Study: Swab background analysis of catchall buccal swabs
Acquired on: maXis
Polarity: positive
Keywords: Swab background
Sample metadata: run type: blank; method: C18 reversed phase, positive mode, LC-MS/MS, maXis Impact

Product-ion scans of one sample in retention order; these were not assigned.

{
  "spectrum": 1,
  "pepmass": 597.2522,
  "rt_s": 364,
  "mz": [112.0476,123.0937,142.9396,155.0709,173.0840,201.1225,272.1602,285.9018,292.1072,311.1272,312.1266,313.1279,322.1215,325.0792,329.1429,330.1351,433.2007,452.1839,455.1893,527.2054,554.2316,597.2527],
  "intensity": [3,10,18,5,6,4,5,3,3,82,18,5,3,3,4,4,3,7,7,4,3,100]
}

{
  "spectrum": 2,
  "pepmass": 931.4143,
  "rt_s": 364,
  "mz": [111.0452,130.0600,173.0824,185.0851,188.0342,193.0995,217.1078,219.0818,219.1149,311.1244,345.1592,401.1758,402.1856,549.2300,571.3949,635.2904,783.3467,784.3744,843.3436,888.4086,927.4252,931.4148],
  "intensity": [13,5,8,6,5,6,9,6,5,5,6,9,5,6,6,8,8,7,5,5,6,100]
}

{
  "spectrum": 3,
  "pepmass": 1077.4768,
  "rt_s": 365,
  "mz": [149.0730,155.0721,173.0818,193.0989,217.1094,219.0771,259.1090,260.1115,261.1346,365.1726,366.1748,409.1964,429.1780,433.2089,435.1783,537.2452,539.2200,581.2730,649.3093,797.3696,798.3751,1077.4783],
  "intensity": [9,39,13,19,46,22,50,12,10,69,11,10,9,30,10,10,10,18,12,11,8,100]
}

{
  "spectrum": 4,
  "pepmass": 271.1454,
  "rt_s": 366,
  "mz": [77.0409,94.0653,95.0842,96.0884,105.0698,106.0651,107.0508,107.0764,108.0574,117.9510,117.9813,121.0658,123.0813,124.0863,132.0459,134.0520,135.0523,148.0882,149.0720,150.0780,172.0916,231.1453],
  "intensity": [12,6,14,5,12,20,14,7,66,5,5,10,100,19,8,5,10,16,19,9,7,7]
}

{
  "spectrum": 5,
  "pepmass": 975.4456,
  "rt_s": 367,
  "mz": [123.0823,155.0679,174.0833,192.0831,217.1110,271.1500,297.1446,327.2049,361.1173,475.2644,498.2581,558.7320,570.0668,641.7557,682.7692,734.7159,756.7255,777.3560,797.6431,887.3861,973.4342,975.4453],
  "intensity": [2,2,1,1,2,2,1,2,2,1,1,1,1,1,2,1,1,1,1,2,7,100]
}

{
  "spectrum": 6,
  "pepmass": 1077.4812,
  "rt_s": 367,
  "mz": [149.0716,155.0718,173.0820,193.0993,217.1087,219.0791,255.1342,259.1089,261.1347,323.1162,365.1724,389.1835,409.1974,429.1787,433.2084,435.1774,475.2078,477.2365,539.2124,581.2704,649.3054,1077.4803],
  "intensity": [22,50,18,23,54,30,18,59,22,14,62,11,12,13,54,19,12,13,17,33,22,100]
}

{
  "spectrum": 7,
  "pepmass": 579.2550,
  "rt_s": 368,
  "mz": [111.0457,115.0765,143.0735,149.0723,155.0713,156.0747,172.0986,173.0825,187.0992,217.1100,251.0823,259.1120,273.0687,291.0800,361.1181,429.1954,466.2107,466.7090,576.2470,576.7474,577.2505,579.2548],
  "intensity": [10,4,3,4,43,6,3,12,9,7,5,3,10,7,10,3,3,3,14,14,8,100]
}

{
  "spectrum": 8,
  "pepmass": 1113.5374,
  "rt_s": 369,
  "mz": [111.0448,143.0712,155.0723,156.0743,173.0832,187.0987,217.1092,249.1351,261.1342,389.1842,403.1979,404.2024,433.2088,434.2128,477.2362,605.2805,619.3012,649.3094,650.3131,693.3363,865.4107,866.4122],
  "intensity": [19,35,98,12,29,87,85,16,31,23,46,12,100,20,17,15,30,97,26,10,44,18]
}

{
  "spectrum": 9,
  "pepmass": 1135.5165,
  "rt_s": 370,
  "mz": [143.0731,155.0718,187.0974,217.1084,249.1349,403.1980,433.2113,434.2140,649.3136,1133.4441,1135.5160],
  "intensity": [1,1,1,1,1,1,1,1,1,1,100]
}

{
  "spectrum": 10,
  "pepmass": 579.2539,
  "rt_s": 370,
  "mz": [111.0450,123.0913,149.0705,155.0716,156.0747,173.0811,177.0348,187.0968,189.9984,217.1076,251.0808,256.1560,273.0667,305.1617,317.0923,348.2019,361.1170,451.2294,466.2059,576.2464,576.7417,579.2521],
  "intensity": [38,29,20,75,11,34,9,8,9,28,12,8,21,8,10,13,12,15,8,12,12,100]
}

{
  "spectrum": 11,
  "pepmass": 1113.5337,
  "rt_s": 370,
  "mz": [111.0432,143.0712,155.0714,173.0824,187.0975,217.1082,249.1378,261.1335,371.1736,389.1825,403.1959,433.2081,434.2116,477.2346,605.2812,619.2952,649.3073,650.3094,651.3105,865.4086,866.4123,867.4166],
  "intensity": [21,22,100,29,64,43,17,28,9,12,35,79,25,21,12,19,75,26,9,37,17,10]
}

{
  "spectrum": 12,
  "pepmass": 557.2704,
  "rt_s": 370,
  "mz": [111.0446,123.0919,127.0786,145.0173,155.0717,156.0777,173.0817,187.0981,199.0977,208.1026,217.1083,218.1110,251.0788,261.1351,273.0672,317.1490,345.1472,361.1176,389.1827,403.2019,433.2048,477.2432],
  "intensity": [29,9,10,8,100,15,42,33,10,35,42,10,16,18,13,9,8,11,14,10,21,9]
}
